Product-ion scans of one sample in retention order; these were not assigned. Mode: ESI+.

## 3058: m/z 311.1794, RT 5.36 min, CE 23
105.0696 ... 1000 / 183.8552 ... 790 / 289.2565 ... 743 / 160.1199 ... 728 / 297.0276 ... 677 / 116.0471 ... 665 / 251.1135 ... 654 / 295.9287 ... 643 / 51.0706 ... 619 / 229.0055 ... 584

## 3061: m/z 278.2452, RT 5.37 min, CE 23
278.2452 ... 1000 / 212.9776 ... 82 / 178.5102 ... 80 / 203.7005 ... 79 / 71.2181 ... 70 / 60.8537 ... 68 / 184.6888 ... 66 / 91.6459 ... 65 / 75.1572 ... 64 / 63.7916 ... 59

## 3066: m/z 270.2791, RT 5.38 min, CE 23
270.2789 ... 1000

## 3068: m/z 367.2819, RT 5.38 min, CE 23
367.2818 ... 1000 / 168.0634 ... 28 / 340.0238 ... 27 / 165.1089 ... 27 / 299.8605 ... 25 / 78.1128 ... 23

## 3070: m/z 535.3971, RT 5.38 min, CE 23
535.3965 ... 1000 / 299.0618 ... 64 / 415.0367 ... 45 / 503.1060 ... 43 / 418.3838 ... 34 / 281.0519 ... 32 / 327.2905 ... 32 / 86.9530 ... 31

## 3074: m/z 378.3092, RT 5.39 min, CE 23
378.3091 ... 1000 / 127.8770 ... 25 / 206.7620 ... 22 / 56.0059 ... 21

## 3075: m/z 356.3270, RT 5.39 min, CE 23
91.0575 ... 1000 / 284.2948 ... 876 / 61.0396 ... 549 / 65.9274 ... 545 / 175.9582 ... 513 / 174.0139 ... 509

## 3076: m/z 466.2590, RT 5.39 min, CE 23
448.3189 ... 1000 / 312.3260 ... 774 / 294.3154 ... 727 / 455.8931 ... 179 / 81.1174 ... 163 / 149.0676 ... 162 / 69.0521 ... 162 / 277.7008 ... 157 / 128.8532 ... 148 / 245.7400 ... 148 / 200.8701 ... 146

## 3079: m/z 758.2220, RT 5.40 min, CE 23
299.0617 ... 1000 / 429.0890 ... 600 / 503.1069 ... 519 / 415.0364 ... 411 / 355.0701 ... 391 / 359.0290 ... 315 / 281.0509 ... 302 / 239.0950 ... 228 / 221.0845 ... 221 / 184.0736 ... 156 / 341.0190 ... 151 / 149.0449 ... 128 / 225.0425 ... 122 / 758.2225 ... 86 / 295.1034 ... 86 / 167.0559 ... 70 / 102.1112 ... 51 / 261.2035 ... 39

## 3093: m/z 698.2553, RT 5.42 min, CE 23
184.0735 ... 1000 / 369.1223 ... 671 / 295.1036 ... 545 / 239.0943 ... 413 / 414.2285 ... 408 / 246.8103 ... 402 / 493.2087 ... 378 / 626.4713 ... 350

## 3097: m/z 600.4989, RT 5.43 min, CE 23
290.9639 ... 1000 / 191.1006 ... 957 / 93.9403 ... 845 / 404.1233 ... 770

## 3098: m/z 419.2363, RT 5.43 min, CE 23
363.1717 ... 1000 / 259.8971 ... 834 / 127.1089 ... 834 / 261.1239 ... 811

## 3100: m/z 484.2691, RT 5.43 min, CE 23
484.2752 ... 1000 / 428.2863 ... 165 / 210.1909 ... 158 / 262.9854 ... 147 / 60.9621 ... 143 / 399.4659 ... 142 / 305.1019 ... 138 / 210.9491 ... 127

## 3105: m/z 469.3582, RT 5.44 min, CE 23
469.3581 ... 1000 / 202.0658 ... 27 / 295.1216 ... 18 / 258.9606 ... 17 / 330.6884 ... 17 / 271.7240 ... 16 / 413.2288 ... 15 / 304.0971 ... 15 / 299.0911 ... 15

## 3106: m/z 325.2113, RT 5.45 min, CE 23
325.2114 ... 1000 / 182.9606 ... 18 / 117.1572 ... 17 / 266.7505 ... 17 / 141.9054 ... 16

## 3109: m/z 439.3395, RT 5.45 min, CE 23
439.3405 ... 1000 / 201.3716 ... 20 / 153.5256 ... 19 / 75.2784 ... 19 / 62.4566 ... 18 / 63.1110 ... 17

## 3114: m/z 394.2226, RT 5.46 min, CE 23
255.8458 ... 1000 / 53.9199 ... 941

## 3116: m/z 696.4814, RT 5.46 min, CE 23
184.0735 ... 1000 / 664.4553 ... 509 / 98.9540 ... 161 / 458.4492 ... 157 / 129.9008 ... 154 / 188.9524 ... 152 / 102.8763 ... 147

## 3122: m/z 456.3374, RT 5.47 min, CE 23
456.3374 ... 1000 / 90.9766 ... 13 / 299.1103 ... 12 / 370.4333 ... 11 / 57.9785 ... 11 / 114.9337 ... 11 / 316.1598 ... 11 / 303.3598 ... 10 / 350.8653 ... 10 / 247.8022 ... 10 / 225.8468 ... 10 / 438.1837 ... 10 / 122.8754 ... 9

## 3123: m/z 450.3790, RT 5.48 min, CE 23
432.3744 ... 1000 / 409.2979 ... 920 / 302.3736 ... 904 / 76.0984 ... 893 / 177.8162 ... 820 / 72.0095 ... 812

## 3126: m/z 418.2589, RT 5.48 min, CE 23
311.2121 ... 1000 / 280.9051 ... 889

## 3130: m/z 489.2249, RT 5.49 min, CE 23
489.2254 ... 1000 / 418.9958 ... 33 / 88.9781 ... 29 / 249.1260 ... 29 / 309.9175 ... 29 / 248.8197 ... 28 / 57.9222 ... 28 / 93.8801 ... 27 / 185.9178 ... 27 / 367.3425 ... 26 / 188.9965 ... 26 / 188.1929 ... 25

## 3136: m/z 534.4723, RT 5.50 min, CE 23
457.0682 ... 1000 / 74.9102 ... 945 / 60.9584 ... 931 / 65.9950 ... 852

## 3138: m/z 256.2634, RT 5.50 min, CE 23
256.2632 ... 1000

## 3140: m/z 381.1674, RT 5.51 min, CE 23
381.1670 ... 1000 / 148.8860 ... 27 / 329.3113 ... 25 / 98.1329 ... 25 / 244.7626 ... 25 / 248.7839 ... 23

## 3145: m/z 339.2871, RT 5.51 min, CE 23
339.2872 ... 1000 / 322.3175 ... 9

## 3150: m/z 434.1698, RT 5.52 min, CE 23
224.0083 ... 1000 / 127.0916 ... 974 / 87.0597 ... 881

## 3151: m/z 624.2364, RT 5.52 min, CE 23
202.0657 ... 1000 / 99.6163 ... 721 / 110.2286 ... 689 / 69.2035 ... 681 / 85.8064 ... 681 / 119.6792 ... 677 / 138.2940 ... 663 / 198.4312 ... 643

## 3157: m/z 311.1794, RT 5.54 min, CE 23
73.0692 ... 1000 / 66.9773 ... 970 / 110.9017 ... 885

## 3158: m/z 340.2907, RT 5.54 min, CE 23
340.2901 ... 1000 / 292.8825 ... 20 / 96.0688 ... 15 / 68.0210 ... 15 / 126.0785 ... 15

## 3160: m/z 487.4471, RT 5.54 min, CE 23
78.9797 ... 1000 / 68.6126 ... 963 / 249.4606 ... 953 / 57.8378 ... 943 / 133.9718 ... 937 / 110.7475 ... 936 / 78.7279 ... 915 / 53.8106 ... 889 / 76.3659 ... 877 / 54.9985 ... 876 / 95.3175 ... 854 / 73.2063 ... 845 / 269.3752 ... 838 / 81.1698 ... 761

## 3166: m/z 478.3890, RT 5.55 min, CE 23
478.3838 ... 1000 / 68.0875 ... 728 / 283.8783 ... 636 / 147.1083 ... 631 / 187.0323 ... 628 / 110.9886 ... 604 / 239.8137 ... 565

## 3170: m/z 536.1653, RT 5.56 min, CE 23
299.0617 ... 1000 / 395.3531 ... 540 / 415.0386 ... 375 / 281.0505 ... 297 / 272.2158 ... 227 / 74.9439 ... 211 / 319.8264 ... 202 / 88.9771 ... 202 / 273.7776 ... 197 / 282.1434 ... 189

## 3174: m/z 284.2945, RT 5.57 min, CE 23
284.2947 ... 1000

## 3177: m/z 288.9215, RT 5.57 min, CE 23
90.9765 ... 1000 / 84.0029 ... 517 / 143.0844 ... 500 / 125.0988 ... 495 / 99.0375 ... 489

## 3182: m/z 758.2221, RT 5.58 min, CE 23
299.0617 ... 1000 / 503.1072 ... 579 / 429.0887 ... 528 / 355.0699 ... 437 / 415.0367 ... 428 / 281.0506 ... 348 / 359.0281 ... 277 / 239.0945 ... 217 / 184.0736 ... 204 / 221.0841 ... 154 / 149.0451 ... 129 / 341.0182 ... 129 / 699.4232 ... 110 / 295.1051 ... 84 / 167.0555 ... 68 / 225.0427 ... 68 / 758.2214 ... 64 / 475.0042 ... 52

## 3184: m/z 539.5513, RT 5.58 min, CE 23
420.2035 ... 1000 / 474.1259 ... 900 / 245.9099 ... 896 / 170.9338 ... 852 / 60.0744 ... 843 / 144.0138 ... 765

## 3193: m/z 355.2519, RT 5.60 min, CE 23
313.2054 ... 1000 / 285.0096 ... 852 / 73.0467 ... 522 / 295.1944 ... 502 / 91.0574 ... 385 / 202.0890 ... 236 / 160.8917 ... 145 / 282.7679 ... 126

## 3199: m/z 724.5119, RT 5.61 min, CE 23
184.0735 ... 1000 / 693.4871 ... 533 / 240.2645 ... 347 / 126.1430 ... 334 / 441.3388 ... 327 / 550.1767 ... 302 / 195.1399 ... 294 / 182.9023 ... 284 / 80.9971 ... 283

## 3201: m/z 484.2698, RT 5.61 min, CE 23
484.2753 ... 1000 / 467.3572 ... 157 / 133.0858 ... 126 / 436.3467 ... 114 / 151.9895 ... 111 / 200.1032 ... 105 / 62.0454 ... 105 / 173.9919 ... 104

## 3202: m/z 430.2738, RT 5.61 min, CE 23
430.2792 ... 1000 / 360.0294 ... 139 / 301.2115 ... 40 / 90.9767 ... 39 / 361.0263 ... 33 / 342.0189 ... 27 / 312.1741 ... 23 / 230.1377 ... 23 / 278.7388 ... 23 / 270.2299 ... 21 / 220.9810 ... 20 / 366.8253 ... 20 / 359.0274 ... 19 / 276.3118 ... 18 / 356.6522 ... 18

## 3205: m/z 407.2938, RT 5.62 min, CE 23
407.2939 ... 1000 / 407.1633 ... 12

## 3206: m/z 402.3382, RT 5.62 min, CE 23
183.8742 ... 1000 / 378.8640 ... 960 / 53.0786 ... 904 / 295.2165 ... 872

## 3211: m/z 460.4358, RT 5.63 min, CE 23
278.9183 ... 1000 / 74.9892 ... 990 / 167.9311 ... 901 / 371.2893 ... 851 / 349.0286 ... 835

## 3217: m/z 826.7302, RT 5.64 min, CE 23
102.1276 ... 1000 / 103.1310 ... 21

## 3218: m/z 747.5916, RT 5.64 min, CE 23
747.5916 ... 1000 / 184.0734 ... 6 / 407.2939 ... 6

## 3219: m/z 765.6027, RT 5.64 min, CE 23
747.5894 ... 1000 / 407.2941 ... 408 / 184.0734 ... 374 / 381.2985 ... 289 / 262.1910 ... 111 / 217.9731 ... 108 / 173.7876 ... 103

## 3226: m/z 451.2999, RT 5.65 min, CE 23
451.3013 ... 1000 / 185.1648 ... 9 / 171.1493 ... 8 / 407.2957 ... 6 / 383.7509 ... 5 / 168.1377 ... 5

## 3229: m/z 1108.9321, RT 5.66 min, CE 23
707.5994 ... 1000 / 807.6335 ... 911 / 708.6035 ... 172 / 607.5660 ... 145 / 267.2679 ... 93 / 806.6332 ... 90 / 706.6029 ... 79 / 541.3727 ... 61 / 341.3041 ... 56 / 808.6394 ... 52 / 608.5695 ... 44 / 441.3375 ... 36 / 1041.7762 ... 32 / 429.2765 ... 29 / 1040.7864 ... 20

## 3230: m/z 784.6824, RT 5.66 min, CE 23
184.0732 ... 1000 / 207.9984 ... 465 / 489.6981 ... 319 / 439.2132 ... 297 / 120.1270 ... 281 / 429.2277 ... 276 / 90.8676 ... 269 / 258.0435 ... 262 / 407.1644 ... 249 / 255.2757 ... 242

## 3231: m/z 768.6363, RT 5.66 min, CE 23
752.6100 ... 1000 / 184.0735 ... 125 / 268.2724 ... 118 / 267.2677 ... 99 / 696.4973 ... 91 / 701.4804 ... 87 / 97.1011 ... 70 / 712.3011 ... 67 / 610.6982 ... 57 / 238.9090 ... 56 / 88.9000 ... 53 / 431.7897 ... 52 / 735.1636 ... 51 / 272.9186 ... 51 / 338.8148 ... 50 / 430.3234 ... 47

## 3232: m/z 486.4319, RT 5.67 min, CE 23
285.9006 ... 1000 / 315.1458 ... 868 / 393.0874 ... 860 / 368.3714 ... 853 / 259.0710 ... 801 / 358.8038 ... 769 / 429.2757 ... 756 / 186.1464 ... 669

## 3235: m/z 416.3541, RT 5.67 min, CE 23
101.9579 ... 1000 / 257.7115 ... 993 / 368.0374 ... 935 / 412.2469 ... 906 / 235.2173 ... 867

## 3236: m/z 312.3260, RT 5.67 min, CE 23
312.3259 ... 1000

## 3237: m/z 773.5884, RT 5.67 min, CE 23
773.5891 ... 1000 / 714.4379 ... 28 / 184.0732 ... 15 / 590.4480 ... 12

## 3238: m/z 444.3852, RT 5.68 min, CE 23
398.2661 ... 1000 / 342.2391 ... 884 / 324.2281 ... 877 / 267.2678 ... 777 / 359.0294 ... 473 / 385.3100 ... 269 / 323.2263 ... 267 / 341.2376 ... 173 / 158.1374 ... 155 / 418.3940 ... 154 / 51.9030 ... 153 / 420.7535 ... 137

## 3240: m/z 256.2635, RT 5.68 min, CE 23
256.2631 ... 1000

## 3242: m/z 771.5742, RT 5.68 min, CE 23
771.5827 ... 1000 / 184.0731 ... 54 / 697.5016 ... 47 / 713.4342 ... 36 / 637.2894 ... 29 / 444.4738 ... 28 / 341.3028 ... 28 / 516.6235 ... 28

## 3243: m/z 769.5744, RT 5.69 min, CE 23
769.5739 ... 1000 / 752.6113 ... 33 / 184.0733 ... 11 / 751.6056 ... 7

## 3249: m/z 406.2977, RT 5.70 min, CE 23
406.2973 ... 1000 / 368.2217 ... 17 / 274.3597 ... 15 / 382.4146 ... 14 / 112.7300 ... 14 / 155.7445 ... 13

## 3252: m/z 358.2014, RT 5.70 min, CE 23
358.3680 ... 1000 / 358.3101 ... 179 / 358.2007 ... 158 / 358.0653 ... 131

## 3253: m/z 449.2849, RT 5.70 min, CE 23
89.9028 ... 1000 / 122.9393 ... 913 / 62.9302 ... 885

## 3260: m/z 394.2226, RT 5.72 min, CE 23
126.1465 ... 1000 / 119.0143 ... 975 / 316.3726 ... 967 / 123.0416 ... 890 / 195.1043 ... 880 / 264.7696 ... 873

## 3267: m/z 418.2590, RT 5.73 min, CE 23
50.7355 ... 1000 / 198.5935 ... 996 / 93.3610 ... 966 / 154.9679 ... 926 / 63.0094 ... 908 / 122.8205 ... 879 / 103.4582 ... 855 / 136.6168 ... 846

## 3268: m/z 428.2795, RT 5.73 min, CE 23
428.2794 ... 1000 / 359.0281 ... 222 / 116.8881 ... 36 / 237.1154 ... 35 / 170.8426 ... 33 / 53.0456 ... 30 / 218.7755 ... 30 / 118.0436 ... 28

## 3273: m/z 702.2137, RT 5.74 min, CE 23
184.0735 ... 1000 / 371.1010 ... 466 / 251.9059 ... 351 / 183.1479 ... 336 / 165.1514 ... 321 / 551.0972 ... 310 / 254.2485 ... 293

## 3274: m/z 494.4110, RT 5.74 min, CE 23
453.3360 ... 1000 / 397.2735 ... 421 / 64.9401 ... 33 / 285.8194 ... 32

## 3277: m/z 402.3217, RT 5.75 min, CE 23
336.7309 ... 1000 / 51.0243 ... 878 / 138.8952 ... 786 / 123.8534 ... 778 / 168.9600 ... 778 / 109.0893 ... 760

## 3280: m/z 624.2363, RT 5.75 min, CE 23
184.0733 ... 1000 / 239.0960 ... 656 / 295.1030 ... 589 / 377.9715 ... 388 / 123.8685 ... 384 / 121.9212 ... 382 / 481.8302 ... 364 / 160.7990 ... 346 / 115.8877 ... 324

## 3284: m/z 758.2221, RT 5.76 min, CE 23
299.0619 ... 1000 / 429.0891 ... 700 / 503.1074 ... 627 / 184.0733 ... 512 / 415.0376 ... 365 / 355.0698 ... 360 / 359.0283 ... 311 / 281.0511 ... 309 / 221.0843 ... 203 / 239.0954 ... 159 / 149.0452 ... 109 / 225.0427 ... 94 / 341.0185 ... 86 / 167.0554 ... 70 / 758.2235 ... 68 / 475.0046 ... 64 / 295.1043 ... 47 / 102.1277 ... 41

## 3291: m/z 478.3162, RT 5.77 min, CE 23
295.7815 ... 1000 / 91.6101 ... 990 / 81.4536 ... 978 / 138.2906 ... 970 / 61.5925 ... 910 / 51.1481 ... 882 / 150.7299 ... 882 / 55.9608 ... 834 / 68.0250 ... 827

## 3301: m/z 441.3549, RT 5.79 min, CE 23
441.3544 ... 1000 / 159.9706 ... 17 / 87.1127 ... 15 / 350.9804 ... 15 / 73.1058 ... 15 / 56.0583 ... 14 / 379.6664 ... 14 / 263.7089 ... 13

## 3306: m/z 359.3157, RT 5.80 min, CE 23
202.0655 ... 1000 / 71.0648 ... 624 / 278.1016 ... 609

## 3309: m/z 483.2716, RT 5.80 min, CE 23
133.0859 ... 1000 / 306.7745 ... 792 / 177.1120 ... 789 / 351.3431 ... 781 / 89.9896 ... 751 / 342.0505 ... 696

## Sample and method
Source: Homo sapiens
Instrument: Thermo Orbitrap Exploris 240
Time: 48 hours post infection
Strain: HFF-hTERT fibroblasts
Treatment: HCMV infection (TB40/E-GFP)
Material: cultured fibroblast cells
This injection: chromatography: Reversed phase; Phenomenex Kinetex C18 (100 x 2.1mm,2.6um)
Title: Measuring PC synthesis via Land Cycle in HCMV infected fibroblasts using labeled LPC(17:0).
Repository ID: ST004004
